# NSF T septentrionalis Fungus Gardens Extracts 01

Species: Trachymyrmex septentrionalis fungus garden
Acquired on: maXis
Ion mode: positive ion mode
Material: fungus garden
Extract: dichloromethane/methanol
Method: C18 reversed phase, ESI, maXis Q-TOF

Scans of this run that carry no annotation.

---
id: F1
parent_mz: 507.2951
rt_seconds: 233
mzs: [421.2295, 407.2759, 397.2025, 361.2144, 351.2308, 351.1943, 345.1624, 345.0918, 343.1532, 341.1685, 337.1779, 314.1458, 313.1406, 305.1499, 285.1417, 283.1707, 282.1689, 281.1544, 279.1409, 276.1472, 265.1573, 263.1429, 253.1237, 251.1072, 235.1458, 225.1259, 208.1225, 193.0872]
intensities: [19, 15, 17, 23, 19, 16, 31, 17, 17, 19, 17, 35, 100, 23, 15, 18, 19, 17, 18, 24, 22, 16, 70, 34, 24, 33, 15, 19]

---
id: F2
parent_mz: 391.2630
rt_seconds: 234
mzs: [337.0953, 329.2040, 327.1890, 313.0379, 310.9259, 301.2171, 286.2091, 285.1057, 284.1946, 275.6989, 271.1273, 266.2465, 263.1035, 261.0650, 253.1602, 251.0925, 243.0560, 237.1864, 232.0906, 227.0130, 225.0533, 209.0936, 196.1702, 190.1214, 189.0507]
intensities: [14, 13, 10, 6, 14, 14, 14, 9, 13, 6, 14, 100, 16, 21, 12, 14, 16, 19, 13, 15, 11, 13, 7, 7, 11]

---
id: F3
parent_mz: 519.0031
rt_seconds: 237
mzs: [503.2947, 501.3192, 485.3275, 475.3477, 472.2373, 460.9888, 455.3090, 442.4805, 435.2939, 433.4906, 424.9837, 423.9839, 397.4862, 395.4823, 391.8437, 391.2104, 360.1707, 327.0145, 313.1936, 302.1747, 251.0893, 249.1806, 236.1423, 236.1005, 231.0199, 227.1024, 209.1270, 173.0403]
intensities: [46, 60, 47, 55, 44, 37, 63, 57, 45, 47, 37, 59, 40, 100, 50, 43, 35, 42, 60, 37, 50, 40, 39, 46, 39, 35, 38, 39]

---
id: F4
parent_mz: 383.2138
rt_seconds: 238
mzs: [381.2185, 381.1934, 361.1057, 355.2066, 352.1842, 351.1825, 345.1758, 339.1679, 331.2238, 328.1256, 317.1397, 291.1570, 287.0901, 283.1015, 267.1712, 266.9390, 257.0988, 248.0593, 245.0705, 243.1733, 223.1150, 214.1059, 209.0835, 203.1061, 199.1090, 197.0824, 183.0795, 178.1172]
intensities: [100, 85, 36, 45, 40, 59, 39, 67, 41, 36, 39, 40, 35, 36, 35, 38, 46, 37, 35, 54, 35, 45, 47, 48, 92, 58, 51, 38]

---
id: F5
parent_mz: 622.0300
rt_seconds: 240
mzs: [622.0284, 569.3124, 558.0637, 540.0016, 530.2393, 522.2167, 485.3261, 470.3750, 466.0859, 453.2676, 436.0993, 400.6854, 397.2038, 393.9793, 381.1557, 366.8888, 361.0491, 355.1738, 353.1303, 345.7361, 341.1238, 317.1244, 313.2202, 313.0616, 251.0785, 239.0976, 214.0478, 182.1135]
intensities: [100, 13, 18, 34, 14, 16, 16, 13, 15, 13, 14, 19, 16, 13, 12, 18, 15, 14, 18, 18, 15, 15, 15, 15, 14, 12, 15, 15]

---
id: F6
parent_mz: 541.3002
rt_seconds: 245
mzs: [541.3013, 525.2934, 523.3146, 490.3599, 485.2581, 479.2930, 444.1994, 441.6678, 431.2423, 424.4860, 419.1800, 388.1053, 381.1072, 380.9247, 374.9385, 347.2204, 342.9043, 340.1316, 317.1540, 307.0942, 301.9952, 266.0810, 257.1001, 247.0005, 239.1445, 225.0911, 191.1380, 185.0067]
intensities: [100, 15, 14, 19, 16, 15, 14, 27, 17, 23, 17, 16, 18, 15, 15, 20, 20, 22, 14, 22, 24, 17, 22, 17, 15, 19, 17, 18]

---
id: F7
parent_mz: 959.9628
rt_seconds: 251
mzs: [957.9948, 925.3751, 888.3957, 841.6536, 810.2377, 799.2293, 792.6182, 717.0794, 687.2293, 677.6653, 674.1469, 665.2878, 607.2503, 607.1923, 562.9970, 559.9538, 530.2153, 525.1750, 520.1191, 497.2848, 467.3382, 463.1485, 435.2332, 433.0697, 379.0429, 350.1647, 276.9752, 208.1238]
intensities: [100, 16, 13, 13, 14, 16, 16, 13, 18, 13, 17, 16, 14, 14, 15, 13, 22, 16, 16, 14, 13, 25, 15, 15, 15, 15, 14, 22]

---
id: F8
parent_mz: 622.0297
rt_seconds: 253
mzs: [622.0343, 601.2524, 594.3798, 566.1598, 558.0230, 539.9918, 482.1412, 473.1792, 453.3286, 442.6585, 424.1642, 415.9747, 410.0628, 405.2594, 386.1668, 354.0674, 346.9463, 339.1814, 337.1031, 317.1858, 317.1153, 269.1349, 259.0572, 255.0949, 251.0624, 241.1897, 219.1682, 201.1642]
intensities: [100, 14, 15, 16, 14, 23, 17, 15, 14, 15, 20, 16, 17, 14, 16, 14, 14, 15, 17, 19, 19, 20, 18, 15, 20, 14, 16, 17]

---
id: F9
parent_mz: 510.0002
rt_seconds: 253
mzs: [507.2733, 472.1229, 454.0411, 442.4814, 441.2664, 433.9449, 424.4779, 415.2922, 411.2887, 387.4781, 373.1339, 367.7111, 367.1403, 347.2724, 332.1964, 331.1873, 324.1470, 313.1840, 309.1831, 298.0376, 275.1985, 251.0866, 233.1180, 229.1685, 209.1412, 205.1085, 187.1518, 172.1147]
intensities: [32, 23, 23, 23, 21, 24, 44, 21, 31, 22, 26, 24, 21, 23, 38, 100, 23, 23, 23, 27, 30, 22, 24, 27, 23, 23, 21, 22]

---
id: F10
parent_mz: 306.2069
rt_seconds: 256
mzs: [306.2042, 296.1217, 288.2361, 282.9602, 268.0013, 232.9765, 228.9633, 208.1395, 182.1052]
intensities: [100, 5, 7, 7, 5, 7, 6, 7, 7]

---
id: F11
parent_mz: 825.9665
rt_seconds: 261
mzs: [825.9717, 822.0153, 786.1331, 750.7016, 746.6661, 728.3331, 691.0146, 673.2414, 673.1984, 656.0897, 643.2229, 641.6949, 586.0585, 569.2864, 509.2032, 469.2014, 433.2980, 433.1309, 427.1815, 426.1624, 425.1956, 424.2250, 391.2722, 324.9890, 309.0922, 266.9749, 239.0700, 235.0964]
intensities: [100, 17, 6, 7, 7, 8, 14, 7, 6, 7, 9, 7, 6, 10, 6, 7, 6, 6, 6, 6, 6, 6, 7, 7, 6, 8, 7, 7]

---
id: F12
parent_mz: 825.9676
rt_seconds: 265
mzs: [825.9694, 822.0064, 785.0135, 752.3373, 684.2206, 683.0825, 682.2604, 664.9681, 664.3537, 619.4260, 600.1152, 539.1111, 536.1229, 520.2559, 484.0320, 479.2697, 454.4554, 435.3180, 420.3476, 378.1082, 343.1618, 324.1766, 297.1812, 291.0544, 270.2240, 241.1291, 205.1218, 191.0534]
intensities: [100, 9, 8, 10, 10, 13, 8, 9, 10, 11, 8, 11, 8, 8, 8, 11, 9, 11, 9, 10, 9, 11, 11, 12, 8, 12, 9, 9]

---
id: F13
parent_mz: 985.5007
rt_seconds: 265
mzs: [927.4686, 923.0067, 922.0021, 487.3448, 470.3383, 469.3248, 452.3209, 451.3235, 440.3314, 439.3140, 433.3152, 424.3446, 423.3233, 422.3156, 421.3106, 416.2999, 415.3037, 405.3170, 403.2937, 382.1582, 355.2431, 346.2084, 263.1676, 245.1517, 243.1323, 231.1392, 219.0487, 207.1741]
intensities: [16, 24, 33, 24, 27, 38, 50, 100, 25, 41, 44, 19, 43, 33, 54, 17, 30, 31, 17, 15, 15, 15, 30, 34, 23, 20, 49, 18]

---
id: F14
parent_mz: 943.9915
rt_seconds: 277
mzs: [943.9871, 929.4330, 929.2629, 926.1915, 881.9452, 865.3918, 858.7983, 851.3128, 815.0419, 809.4041, 697.0915, 684.8402, 677.7389, 676.2293, 651.3659, 646.1177, 587.2877, 528.3377, 515.3172, 513.3181, 504.1395, 500.3308, 469.3216, 443.1551, 435.3418, 405.0902, 273.1116, 228.1599]
intensities: [100, 14, 14, 15, 20, 14, 19, 15, 20, 15, 17, 13, 16, 15, 15, 19, 18, 16, 15, 20, 16, 14, 15, 17, 15, 17, 16, 17]

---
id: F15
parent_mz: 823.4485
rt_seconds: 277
mzs: [731.2998, 661.2801, 654.2493, 652.8131, 585.3913, 569.3079, 532.2994, 469.3673, 469.2497, 451.3210, 437.3051, 433.3018, 403.9178, 403.3225, 403.2946, 395.2538, 341.1330, 321.1037, 267.1829, 243.1322, 235.1422, 222.1875, 217.1606, 215.0712, 204.0691, 203.1403, 200.1413, 191.1120]
intensities: [48, 69, 43, 48, 44, 45, 55, 69, 43, 58, 52, 81, 47, 55, 88, 55, 48, 49, 54, 50, 51, 47, 100, 62, 42, 69, 64, 49]

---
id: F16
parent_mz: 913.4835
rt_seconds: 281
mzs: [736.6729, 697.0782, 673.8043, 659.2933, 543.0602, 535.1178, 511.2526, 479.3533, 451.3747, 449.2458, 438.3380, 437.3397, 421.3368, 419.3296, 408.3367, 407.3357, 404.3094, 397.0336, 383.2278, 379.1771, 281.1838, 271.2340, 247.1665, 235.1465, 230.1664, 229.1556, 211.1490, 199.1497]
intensities: [18, 17, 16, 18, 15, 17, 21, 30, 16, 21, 24, 46, 21, 100, 20, 39, 17, 15, 15, 20, 15, 18, 34, 20, 17, 60, 16, 18]

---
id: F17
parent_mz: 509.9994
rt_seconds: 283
mzs: [508.3002, 487.9139, 480.9909, 462.9819, 455.2747, 442.4912, 439.2799, 429.0871, 424.4888, 414.0056, 399.1738, 393.1672, 379.1764, 376.1332, 366.9854, 358.2041, 357.1307, 333.1647, 295.0911, 287.9973, 283.1312, 271.1464, 260.1906, 244.1305, 233.1224, 229.9203, 227.1033, 210.1327]
intensities: [55, 84, 46, 48, 100, 53, 46, 79, 47, 53, 54, 62, 54, 54, 49, 47, 51, 47, 54, 46, 44, 44, 47, 69, 83, 51, 61, 47]

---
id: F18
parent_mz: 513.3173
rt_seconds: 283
mzs: [513.3164, 511.3047, 511.2648, 477.2025, 469.2538, 458.2710, 455.2722, 453.2583, 451.2745, 439.2666, 383.0986, 381.2445, 379.2677, 379.1216, 376.0992, 365.2243, 343.1228, 329.1707, 269.1600, 269.0124, 253.1889, 253.1515, 253.0938, 247.1197, 217.1412, 213.1206, 207.0646, 203.1863]
intensities: [100, 32, 16, 11, 11, 20, 16, 21, 27, 13, 12, 14, 12, 12, 15, 14, 14, 11, 13, 15, 12, 12, 13, 14, 13, 14, 14, 11]

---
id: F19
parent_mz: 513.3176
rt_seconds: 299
mzs: [513.3171, 511.3367, 511.3007, 511.2585, 454.2716, 439.2829, 398.2640, 396.2789, 391.1204, 389.2371, 377.2816, 333.2779, 329.1696, 323.0402, 317.2336, 308.1071, 285.2022, 277.1974, 266.1621, 261.1613, 260.1330, 259.1736, 257.1487, 253.1936, 234.1201, 224.0966, 223.1514, 179.0679]
intensities: [100, 5, 5, 3, 3, 9, 4, 3, 3, 3, 3, 2, 3, 3, 2, 3, 2, 3, 2, 3, 3, 3, 3, 3, 3, 3, 2, 3]

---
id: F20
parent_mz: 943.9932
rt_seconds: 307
mzs: [943.9838, 852.3761, 803.4594, 789.9724, 767.3113, 714.3362, 701.8157, 686.0334, 683.6347, 529.1432, 515.3387, 498.4767, 485.3235, 470.4670, 456.3628, 437.3411, 424.4778, 418.1426, 405.1825, 369.2441, 368.9633, 361.1483, 340.0806, 321.1906, 317.9996, 263.1617, 245.1577, 204.1774]
intensities: [100, 17, 18, 20, 17, 18, 22, 24, 21, 23, 18, 20, 24, 19, 18, 26, 17, 17, 20, 19, 19, 23, 30, 17, 25, 17, 20, 23]

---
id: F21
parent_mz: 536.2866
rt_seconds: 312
mzs: [519.2644, 471.2840, 459.3651, 431.2237, 427.3591, 417.1856, 397.3224, 359.0115, 354.2266, 340.1979, 339.0770, 336.2105, 319.1497, 312.9552, 291.2129, 289.0527, 279.1434, 277.1714, 251.1241, 249.1883, 229.9235, 205.1647, 205.1217, 186.1590, 185.1681, 184.0720, 176.0041, 173.0258]
intensities: [15, 13, 16, 14, 14, 13, 13, 14, 41, 16, 13, 14, 27, 17, 14, 17, 14, 13, 14, 13, 15, 14, 13, 17, 14, 100, 15, 14]

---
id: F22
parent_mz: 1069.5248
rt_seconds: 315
mzs: [1060.4614, 611.3931, 593.3842, 570.4092, 553.2687, 538.1176, 534.3592, 533.3589, 516.3561, 503.3452, 494.3190, 481.3364, 452.3217, 451.3179, 434.3106, 433.3076, 421.3137, 415.2974, 405.3200, 403.3047, 391.3048, 390.0348, 352.1915, 243.1425, 219.0496, 203.1445, 201.1576, 201.0442]
intensities: [18, 25, 31, 18, 19, 18, 18, 60, 18, 18, 21, 19, 27, 100, 62, 73, 61, 21, 23, 38, 21, 19, 21, 18, 75, 17, 20, 20]

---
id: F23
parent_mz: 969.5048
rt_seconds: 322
mzs: [922.0104, 819.3969, 692.3241, 673.7985, 615.3753, 541.3623, 524.9683, 495.3216, 489.4948, 456.2521, 454.3414, 453.3345, 439.3236, 436.3208, 435.3258, 417.3098, 323.1754, 305.1701, 279.2019, 263.1658, 255.1789, 243.1394, 229.1570, 227.1711, 222.1912, 217.1567, 215.1843, 187.1548]
intensities: [29, 25, 25, 22, 19, 20, 19, 19, 24, 20, 19, 100, 22, 21, 49, 46, 29, 21, 20, 73, 20, 21, 19, 23, 22, 22, 39, 24]

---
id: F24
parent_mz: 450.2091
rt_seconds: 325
mzs: [450.2080, 447.3025, 435.1977, 390.1859, 332.1645, 330.1701, 312.9681, 307.0853, 301.0189, 299.1975, 291.1590, 285.1198, 271.1298, 270.1442, 260.0864, 253.1929, 234.1936, 231.1636, 210.1322, 204.0706, 201.1252, 195.1217, 192.0123, 189.1480, 188.1436, 185.0426, 175.1114, 173.0922]
intensities: [89, 11, 12, 89, 13, 100, 12, 12, 11, 12, 14, 10, 11, 55, 11, 11, 14, 12, 10, 15, 13, 11, 11, 25, 45, 12, 11, 15]

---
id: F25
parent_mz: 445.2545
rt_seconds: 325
mzs: [443.1237, 411.1906, 386.2321, 372.0473, 346.2755, 337.1807, 315.2098, 315.1549, 281.1899, 277.1957, 271.1986, 269.1837, 261.1925, 256.2588, 247.1621, 241.1983, 237.1633, 232.2604, 231.1689, 228.1228, 219.0673, 207.1585, 189.1619, 188.1423, 187.1474, 186.1229, 184.1212, 177.0864]
intensities: [8, 8, 8, 12, 10, 9, 8, 8, 8, 9, 10, 13, 13, 10, 9, 7, 12, 11, 7, 9, 10, 8, 15, 100, 8, 7, 9, 10]

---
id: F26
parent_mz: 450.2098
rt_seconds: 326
mzs: [450.2134, 448.2682, 391.1931, 390.2242, 390.1859, 389.1643, 385.2914, 381.1886, 343.1411, 330.2027, 330.1662, 329.2047, 315.1947, 303.1724, 286.1698, 271.2159, 257.1849, 255.2121, 247.2054, 229.1599, 210.1269, 209.1314, 197.1163, 195.1164, 189.1212, 188.1425, 185.0925, 179.1037]
intensities: [29, 14, 32, 12, 100, 13, 17, 14, 11, 13, 19, 15, 17, 13, 12, 16, 12, 11, 11, 13, 12, 16, 13, 18, 13, 38, 11, 12]

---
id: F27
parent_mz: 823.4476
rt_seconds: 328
mzs: [755.6071, 707.3116, 670.1278, 599.3604, 529.3560, 505.3235, 487.3440, 470.3346, 469.3294, 452.3230, 451.3193, 433.3056, 423.3174, 415.3047, 411.2973, 406.3164, 405.3198, 397.1473, 376.2716, 341.2021, 339.2296, 333.1635, 281.1872, 265.1926, 263.1652, 247.1619, 199.1509, 185.0920]
intensities: [27, 28, 27, 27, 28, 28, 29, 42, 100, 43, 33, 44, 35, 49, 30, 41, 48, 27, 33, 33, 35, 31, 40, 31, 96, 38, 51, 30]

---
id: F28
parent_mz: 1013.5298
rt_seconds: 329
mzs: [665.1874, 557.3741, 538.2365, 527.3298, 495.3427, 471.3456, 453.3371, 451.3201, 435.3305, 433.3124, 423.3292, 421.3163, 419.3206, 417.3145, 415.3100, 409.3037, 392.2755, 375.2663, 357.2462, 321.2351, 297.1848, 285.1835, 281.1882, 269.1951, 263.1608, 261.1567, 219.0498, 189.1622]
intensities: [27, 21, 21, 25, 22, 23, 91, 100, 70, 33, 30, 21, 36, 62, 20, 22, 20, 23, 25, 24, 19, 19, 40, 21, 43, 20, 27, 33]

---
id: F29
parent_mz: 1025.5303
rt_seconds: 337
mzs: [651.4222, 570.3855, 569.3851, 552.3727, 551.3678, 533.3638, 521.3672, 503.3568, 469.3308, 452.3257, 451.3217, 440.3307, 439.3227, 434.3109, 433.3066, 423.3250, 422.3340, 422.3073, 421.3103, 415.2969, 406.3137, 405.3121, 403.2999, 363.2807, 299.2053, 263.1623, 246.1573, 245.1531]
intensities: [11, 18, 38, 26, 37, 18, 16, 11, 45, 52, 100, 11, 35, 40, 93, 21, 13, 10, 66, 28, 10, 11, 33, 11, 14, 28, 12, 30]

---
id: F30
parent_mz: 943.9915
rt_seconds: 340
mzs: [943.9974, 879.0554, 863.1540, 830.3728, 737.5336, 703.4410, 696.7380, 684.6460, 682.6713, 637.2336, 635.3789, 632.3523, 566.9479, 539.1607, 524.2062, 507.2633, 468.7662, 465.7338, 455.3139, 417.3000, 351.6877, 349.1394, 327.1928, 291.1077, 279.1576, 221.1472, 217.1932, 203.1822]
intensities: [100, 19, 19, 19, 16, 20, 17, 14, 15, 16, 14, 15, 17, 15, 20, 16, 16, 16, 15, 27, 21, 15, 14, 15, 21, 14, 16, 22]

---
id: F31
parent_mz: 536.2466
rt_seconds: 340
mzs: [536.2494, 480.8918, 477.2310, 476.2253, 417.2022, 416.2011, 379.0518, 377.9236, 356.1807, 313.1826, 301.1383, 297.1654, 296.1540, 286.1810, 281.1952, 257.0607, 247.1570, 241.2168, 236.1360, 219.1351, 217.1363, 215.1637, 215.0338, 214.1613, 212.1461, 189.1695, 184.0700, 173.1367]
intensities: [78, 8, 27, 100, 18, 54, 10, 10, 33, 10, 9, 9, 9, 8, 8, 9, 10, 12, 14, 9, 12, 16, 12, 47, 9, 8, 9, 13]

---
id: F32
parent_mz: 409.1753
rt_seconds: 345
mzs: [409.1749, 391.1987, 381.1591, 361.1147, 331.2036, 306.1829, 303.2091, 247.1489, 240.0856, 229.1950, 225.1298, 206.0349, 203.1075, 201.1607, 197.1320, 195.1157]
intensities: [100, 17, 4, 6, 6, 5, 6, 8, 8, 7, 9, 8, 9, 7, 5, 4]

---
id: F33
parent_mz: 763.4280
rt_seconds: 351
mzs: [727.3972, 723.6372, 615.3685, 613.1928, 586.2051, 539.1882, 529.2054, 453.3246, 451.3225, 438.1917, 437.1949, 434.3193, 433.3060, 421.3156, 415.2982, 401.2243, 333.0278, 309.2178, 267.1776, 245.1547, 221.1751, 213.1174, 213.0959, 192.1844, 187.0699, 181.1067, 177.1369, 173.0948]
intensities: [9, 13, 10, 9, 9, 12, 9, 11, 19, 51, 100, 15, 33, 12, 24, 10, 9, 11, 9, 15, 10, 9, 11, 13, 10, 17, 11, 9]

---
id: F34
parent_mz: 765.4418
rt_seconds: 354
mzs: [615.3528, 521.2919, 507.3033, 469.3194, 451.3234, 440.3269, 439.3181, 433.3106, 423.3148, 421.3068, 416.2946, 415.3121, 404.3044, 395.3205, 371.1917, 339.2225, 319.2053, 311.1924, 279.1754, 263.1608, 245.1564, 219.1345, 217.1208, 213.1604, 211.1489, 210.1371, 208.1742, 201.1624]
intensities: [42, 25, 34, 32, 66, 33, 26, 100, 52, 51, 36, 31, 42, 25, 27, 33, 30, 26, 42, 68, 29, 25, 32, 26, 26, 26, 26, 24]

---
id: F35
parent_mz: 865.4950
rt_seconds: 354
mzs: [615.3560, 571.3882, 506.3620, 469.3365, 451.3178, 439.3207, 436.3306, 434.3112, 433.3082, 423.3236, 421.3088, 415.2906, 411.2937, 403.3007, 385.2878, 383.2494, 381.2430, 376.2679, 311.2416, 271.2089, 263.1653, 245.1543, 239.1789, 233.1414, 231.1357, 215.1398, 203.1448, 185.1334]
intensities: [20, 25, 18, 15, 100, 26, 16, 37, 53, 18, 45, 23, 18, 33, 24, 18, 20, 16, 16, 18, 21, 50, 19, 16, 25, 35, 21, 18]

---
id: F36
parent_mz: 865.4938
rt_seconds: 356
mzs: [616.3510, 609.3437, 591.3449, 549.7564, 535.3765, 523.1680, 494.1179, 485.3223, 469.3242, 451.3155, 439.3208, 434.3103, 433.3075, 421.3126, 407.2455, 403.2953, 393.2797, 387.3100, 386.0070, 383.2583, 376.1844, 375.2986, 373.2625, 293.1896, 245.1527, 230.1610, 201.1650, 189.1260]
intensities: [23, 27, 24, 22, 22, 22, 22, 20, 56, 100, 57, 47, 89, 92, 29, 30, 53, 21, 20, 25, 21, 28, 33, 28, 62, 23, 58, 31]

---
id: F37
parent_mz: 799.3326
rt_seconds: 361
mzs: [799.3353, 740.3267, 739.3115, 697.0625, 687.4630, 685.0030, 680.2896, 679.3033, 618.8266, 609.6699, 599.3649, 566.7518, 520.2151, 449.2832, 441.3368, 404.2280, 385.1966, 382.1140, 377.3477, 349.2367, 333.2215, 299.1796, 297.1847, 293.1182, 279.0031, 264.2682, 258.1422, 229.1149]
intensities: [100, 27, 78, 13, 10, 11, 13, 49, 13, 11, 12, 12, 13, 10, 11, 12, 10, 16, 10, 13, 13, 14, 16, 12, 15, 12, 13, 10]

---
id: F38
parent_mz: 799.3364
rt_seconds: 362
mzs: [799.3378, 773.5470, 765.4319, 740.3134, 739.3119, 703.6153, 680.3007, 679.2883, 645.2913, 643.7344, 629.3632, 592.2064, 563.1491, 549.7639, 499.2241, 446.8336, 419.2489, 414.1484, 409.0590, 401.3061, 366.2457, 358.2095, 357.1887, 338.1081, 337.1007, 294.1865, 246.1564, 237.1622]
intensities: [100, 12, 14, 31, 86, 14, 14, 36, 13, 20, 13, 12, 14, 15, 16, 12, 18, 13, 13, 12, 15, 12, 12, 27, 100, 14, 17, 19]

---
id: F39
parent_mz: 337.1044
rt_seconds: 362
mzs: [337.1015, 324.1577, 307.1923, 294.0826, 293.1197, 267.0533, 257.2258, 256.2599, 247.1678, 230.1550, 229.1761, 229.1601, 224.1300, 221.1692, 202.0301, 189.1269, 186.9188, 185.1400, 183.0048]
intensities: [100, 4, 8, 8, 6, 4, 5, 14, 10, 5, 9, 9, 4, 7, 5, 4, 9, 10, 7]

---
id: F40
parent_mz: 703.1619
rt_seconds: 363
mzs: [701.4083, 561.4789, 529.2710, 471.1325, 455.1316, 409.0545, 408.0621, 407.0568, 391.1444, 391.0458, 390.0441, 389.1483, 389.0465, 387.2697, 375.0590, 371.0829, 361.0752, 357.2110, 337.1019, 335.0280, 285.0604, 267.2000, 267.0540, 266.1894, 251.0960, 183.1176, 177.0586, 167.0877]
intensities: [4, 3, 3, 5, 3, 30, 20, 100, 3, 18, 8, 3, 52, 3, 3, 5, 3, 3, 8, 3, 5, 3, 8, 13, 3, 4, 3, 3]

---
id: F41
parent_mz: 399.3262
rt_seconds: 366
mzs: [399.3289, 382.3195, 381.3117, 363.2993, 340.2823, 323.2782, 301.1686, 289.2927, 289.2142, 281.2268, 273.1841, 271.2050, 261.2070, 255.2090, 254.2018, 253.1964, 251.1840, 245.2325, 243.1700, 213.1742, 208.9198, 199.1479, 197.1318, 191.0961, 189.1630, 183.1190, 175.1156, 173.1300]
intensities: [100, 12, 58, 12, 21, 12, 10, 9, 15, 12, 12, 17, 13, 12, 11, 29, 11, 16, 28, 11, 9, 10, 16, 17, 11, 9, 19, 19]

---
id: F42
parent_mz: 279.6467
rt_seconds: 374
mzs: [275.1179, 260.1563, 259.1569, 257.1385, 257.1045, 254.9862, 250.1184, 240.0997, 233.0879, 228.9729, 227.1922, 221.9458, 218.1986, 211.0421, 210.9632, 207.0519, 185.0781, 184.9258, 184.0733, 182.0285, 181.0285]
intensities: [10, 4, 12, 8, 5, 6, 10, 87, 7, 7, 7, 4, 9, 7, 7, 8, 9, 10, 100, 6, 12]

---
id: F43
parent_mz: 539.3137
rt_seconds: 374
mzs: [525.8192, 524.3330, 499.2171, 498.4844, 496.3507, 484.2446, 483.3670, 483.2479, 473.1927, 469.1962, 451.4995, 444.2872, 435.1753, 399.4664, 391.0760, 363.1788, 360.2596, 359.2569, 339.2744, 338.2734, 337.2729, 337.2059, 312.1607, 249.1947, 244.1868, 240.1010, 221.0213, 184.0717]
intensities: [7, 7, 7, 6, 6, 9, 10, 100, 10, 7, 6, 6, 10, 6, 7, 9, 8, 16, 7, 12, 90, 8, 7, 9, 6, 17, 6, 6]

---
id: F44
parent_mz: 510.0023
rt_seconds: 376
mzs: [508.3437, 507.3059, 472.3615, 465.3276, 455.3028, 442.5148, 439.3275, 424.4673, 415.2207, 411.2091, 409.6766, 409.2421, 386.9760, 386.4613, 369.1162, 338.2898, 337.2802, 335.1783, 281.1199, 270.1280, 264.0944, 260.0664, 245.1116, 233.1454, 233.1298, 229.1599, 203.1436, 183.1118]
intensities: [18, 100, 15, 14, 13, 18, 13, 18, 14, 18, 24, 15, 14, 21, 18, 14, 31, 12, 13, 25, 17, 15, 13, 14, 13, 17, 14, 16]

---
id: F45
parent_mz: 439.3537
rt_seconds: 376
mzs: [395.3636, 393.3475, 324.2454, 310.2575, 301.1785, 285.1888, 284.1751, 279.1650, 249.1837, 243.1595, 241.1569, 231.2226, 229.1954, 221.1871, 218.2045, 213.1712, 207.1782, 206.1968, 205.1919, 204.1875, 203.1776, 192.1814, 191.1811, 190.1656, 189.1655, 185.1348, 183.1298, 181.1228]
intensities: [9, 10, 7, 7, 10, 7, 13, 8, 11, 7, 8, 9, 19, 12, 11, 7, 8, 9, 15, 12, 100, 11, 22, 8, 22, 13, 8, 14]

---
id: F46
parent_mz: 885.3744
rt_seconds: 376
mzs: [885.3676, 869.4681, 853.4492, 826.3328, 825.3608, 763.0768, 745.0507, 697.3319, 660.3854, 657.3235, 651.6786, 641.3868, 563.5111, 524.9794, 513.2787, 464.2234, 459.1996, 413.0859, 411.2490, 397.1021, 383.2175, 345.1723, 306.2853, 291.1750, 265.2563, 261.1448, 249.1816, 208.1129]
intensities: [100, 12, 13, 15, 52, 12, 14, 14, 13, 15, 17, 12, 17, 16, 12, 17, 13, 15, 13, 12, 13, 16, 11, 12, 12, 14, 25, 13]

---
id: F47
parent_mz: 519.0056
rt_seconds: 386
mzs: [517.3472, 517.2711, 502.3212, 501.3206, 494.2299, 481.1621, 443.1783, 442.4858, 441.3035, 432.2204, 424.4659, 407.3131, 402.2790, 395.3048, 392.0510, 363.2213, 351.1897, 339.1369, 337.2554, 331.1177, 321.0768, 263.1642, 261.1556, 258.0859, 239.0923, 229.1948, 203.1424, 184.0726]
intensities: [63, 15, 18, 27, 15, 20, 23, 19, 20, 19, 17, 15, 19, 18, 15, 17, 16, 18, 14, 19, 17, 27, 17, 19, 20, 17, 17, 100]

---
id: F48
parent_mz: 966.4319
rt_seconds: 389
mzs: [966.4251, 963.9521, 909.9192, 908.3951, 907.4008, 906.4317, 898.7571, 836.4611, 808.4957, 723.7994, 721.3204, 680.3133, 601.2640, 597.2664, 529.2720, 518.2168, 495.3604, 486.3131, 481.7483, 453.1204, 447.6928, 427.0672, 421.0063, 355.2536, 341.2062, 304.0893, 289.1255, 177.0521]
intensities: [100, 6, 6, 5, 8, 12, 6, 5, 5, 5, 8, 5, 5, 6, 7, 5, 9, 5, 5, 5, 5, 5, 5, 6, 6, 5, 5, 6]

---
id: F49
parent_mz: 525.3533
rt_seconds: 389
mzs: [525.3545, 523.3445, 517.4713, 509.3345, 507.3162, 494.3277, 493.3306, 459.3437, 451.2852, 450.2887, 449.3364, 448.2072, 442.3395, 411.2472, 394.2480, 359.0996, 345.2028, 345.0588, 342.2149, 313.2185, 307.1515, 277.1554, 275.0327, 264.1126, 251.1584, 244.1408, 235.0633, 231.0491]
intensities: [100, 5, 6, 5, 7, 21, 7, 4, 4, 5, 10, 5, 4, 5, 4, 5, 6, 5, 4, 10, 5, 5, 5, 5, 6, 6, 5, 5]

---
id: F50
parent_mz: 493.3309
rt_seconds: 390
mzs: [491.3387, 477.2847, 472.3209, 437.2983, 411.3361, 408.1084, 393.2178, 370.1362, 366.3315, 344.1882, 343.2988, 335.1811, 325.2172, 311.1107, 295.2211, 267.2096, 266.1749, 259.1395, 219.1431, 217.1175, 216.1458, 215.1744, 205.1548, 203.1831, 197.1473, 187.1497, 185.0988, 177.0872]
intensities: [62, 52, 76, 76, 54, 66, 53, 67, 60, 63, 81, 61, 60, 59, 98, 54, 63, 66, 64, 61, 54, 89, 53, 100, 67, 64, 81, 69]

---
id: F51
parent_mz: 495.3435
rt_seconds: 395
mzs: [495.3394, 493.3589, 493.2772, 479.3018, 455.3717, 451.3485, 447.0857, 425.3354, 389.3092, 377.2216, 350.1483, 349.2478, 336.1973, 331.0770, 329.1274, 311.1232, 271.2034, 258.1527, 255.1736, 236.1450, 231.1734, 229.1937, 215.1768, 209.1252, 206.1254, 201.1124, 183.1145, 177.1608]
intensities: [100, 11, 12, 9, 7, 27, 9, 7, 20, 7, 7, 9, 8, 12, 10, 11, 10, 8, 8, 15, 8, 12, 12, 15, 8, 11, 8, 11]
